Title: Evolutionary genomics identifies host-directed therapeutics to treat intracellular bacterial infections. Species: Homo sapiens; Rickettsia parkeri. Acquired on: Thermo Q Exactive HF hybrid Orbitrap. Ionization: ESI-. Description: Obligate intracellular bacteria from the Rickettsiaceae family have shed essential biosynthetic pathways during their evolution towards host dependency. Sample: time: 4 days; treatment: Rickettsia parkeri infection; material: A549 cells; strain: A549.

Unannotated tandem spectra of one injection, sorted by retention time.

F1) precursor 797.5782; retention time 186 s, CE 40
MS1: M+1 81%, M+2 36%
96.959 (753), 105.052 (83), 130.132 (79), 137.861 (79), 224.741 (85), 268.954 (83), 283.251 (100), 301.775 (105), 301.808 (151), 465.305 (999), 527.745 (81), 544.126 (88)

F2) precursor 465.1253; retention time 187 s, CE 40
96.959 (999)

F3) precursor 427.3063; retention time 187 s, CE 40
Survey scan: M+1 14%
101.412 (759), 114.194 (681), 142.060 (677), 248.658 (784), 301.780 (999), 319.818 (757)

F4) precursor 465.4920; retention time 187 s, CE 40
96.959 (999)

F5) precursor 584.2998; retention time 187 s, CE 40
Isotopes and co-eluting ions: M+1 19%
116.995 (53), 144.990 (63), 155.028 (66), 164.995 (55), 301.782 (101), 312.291 (999)

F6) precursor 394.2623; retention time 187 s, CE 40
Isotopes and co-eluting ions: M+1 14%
59.013 (92), 61.987 (999), 247.093 (69), 301.780 (106), 301.812 (69)

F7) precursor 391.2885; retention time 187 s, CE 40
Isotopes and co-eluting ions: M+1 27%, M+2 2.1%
59.013 (999)

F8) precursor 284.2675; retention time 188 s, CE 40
127.922 (18), 228.160 (18), 284.268 (999)

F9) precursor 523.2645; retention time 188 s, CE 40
96.959 (999), 166.877 (113), 301.782 (180), 442.218 (115), 465.304 (737), 523.261 (477)

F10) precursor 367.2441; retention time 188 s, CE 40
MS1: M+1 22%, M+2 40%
58.987 (712), 229.251 (867), 266.323 (876), 301.784 (999), 303.128 (849)

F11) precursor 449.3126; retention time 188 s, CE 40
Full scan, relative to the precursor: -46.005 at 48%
59.013 (999), 71.003 (372), 104.876 (408), 301.801 (924), 365.057 (431)

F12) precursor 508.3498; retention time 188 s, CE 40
61.987 (999), 232.906 (325), 283.086 (305), 371.081 (247), 442.973 (305), 454.277 (293)

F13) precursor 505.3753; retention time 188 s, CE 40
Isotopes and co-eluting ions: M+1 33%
59.013 (999), 66.577 (105), 70.420 (97), 90.584 (86), 155.825 (91), 221.626 (104), 301.785 (218)

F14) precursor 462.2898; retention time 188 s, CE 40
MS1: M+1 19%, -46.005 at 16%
79.956 (148), 98.946 (148), 121.954 (999), 301.782 (423), 311.295 (864), 316.363 (171)

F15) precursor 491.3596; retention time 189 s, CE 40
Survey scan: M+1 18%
54.302 (794), 100.732 (721), 106.554 (726), 107.450 (899), 244.853 (770), 301.807 (999), 412.909 (894)

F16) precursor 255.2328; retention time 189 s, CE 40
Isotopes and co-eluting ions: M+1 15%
255.169 (13), 255.233 (999)

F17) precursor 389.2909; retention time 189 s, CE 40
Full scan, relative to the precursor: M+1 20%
59.012 (999), 118.895 (183), 228.813 (191), 301.781 (265), 307.265 (417)

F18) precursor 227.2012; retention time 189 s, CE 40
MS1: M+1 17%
83.024 (55), 100.625 (47), 117.596 (49), 166.385 (49), 198.657 (47), 207.071 (57), 227.201 (999)

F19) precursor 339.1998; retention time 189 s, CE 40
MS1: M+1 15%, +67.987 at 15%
183.011 (466), 186.131 (49), 248.242 (51), 301.790 (71), 339.199 (999)

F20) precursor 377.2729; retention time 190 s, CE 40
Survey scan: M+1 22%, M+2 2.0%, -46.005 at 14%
119.893 (463), 165.898 (535), 243.057 (479), 281.249 (575), 301.804 (999), 354.359 (482)

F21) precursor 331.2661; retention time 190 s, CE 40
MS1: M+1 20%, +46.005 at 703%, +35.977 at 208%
76.969 (55), 106.117 (45), 135.833 (54), 295.246 (141), 301.784 (69), 313.258 (165), 331.267 (999)

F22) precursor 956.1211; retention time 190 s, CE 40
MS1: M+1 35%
301.809 (999), 522.975 (489), 589.573 (617), 703.598 (620)

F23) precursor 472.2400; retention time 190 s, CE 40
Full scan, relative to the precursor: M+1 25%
61.987 (999), 74.018 (171), 107.962 (155), 173.204 (175), 228.875 (176), 256.825 (164), 328.798 (184)

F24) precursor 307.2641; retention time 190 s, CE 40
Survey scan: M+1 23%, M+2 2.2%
307.180 (6), 307.264 (999), 307.346 (8)

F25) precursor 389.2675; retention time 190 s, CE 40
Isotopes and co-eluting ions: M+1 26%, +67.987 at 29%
59.013 (313), 200.241 (39), 212.219 (51), 301.793 (210), 307.264 (999), 389.265 (252)

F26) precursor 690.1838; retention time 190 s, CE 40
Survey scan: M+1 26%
55.901 (81), 142.078 (95), 191.235 (99), 255.233 (999), 301.785 (131), 310.038 (113), 511.284 (102), 580.215 (743), 601.130 (115), 635.055 (100)

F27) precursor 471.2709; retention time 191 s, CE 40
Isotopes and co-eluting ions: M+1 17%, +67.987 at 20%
59.013 (531), 79.087 (311), 83.918 (258), 87.108 (294), 89.015 (286), 141.015 (303), 301.785 (403), 307.264 (999), 332.676 (305), 389.266 (778)

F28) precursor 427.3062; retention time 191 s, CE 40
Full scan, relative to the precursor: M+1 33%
59.528 (781), 65.315 (832), 70.417 (986), 73.853 (940), 84.400 (864), 90.487 (779), 118.593 (849), 134.774 (775), 301.796 (999)

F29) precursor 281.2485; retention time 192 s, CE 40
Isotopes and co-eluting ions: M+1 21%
281.152 (7), 281.248 (999), 281.321 (8)

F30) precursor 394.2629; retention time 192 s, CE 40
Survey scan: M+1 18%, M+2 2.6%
59.013 (82), 59.066 (52), 61.987 (999), 301.776 (173)
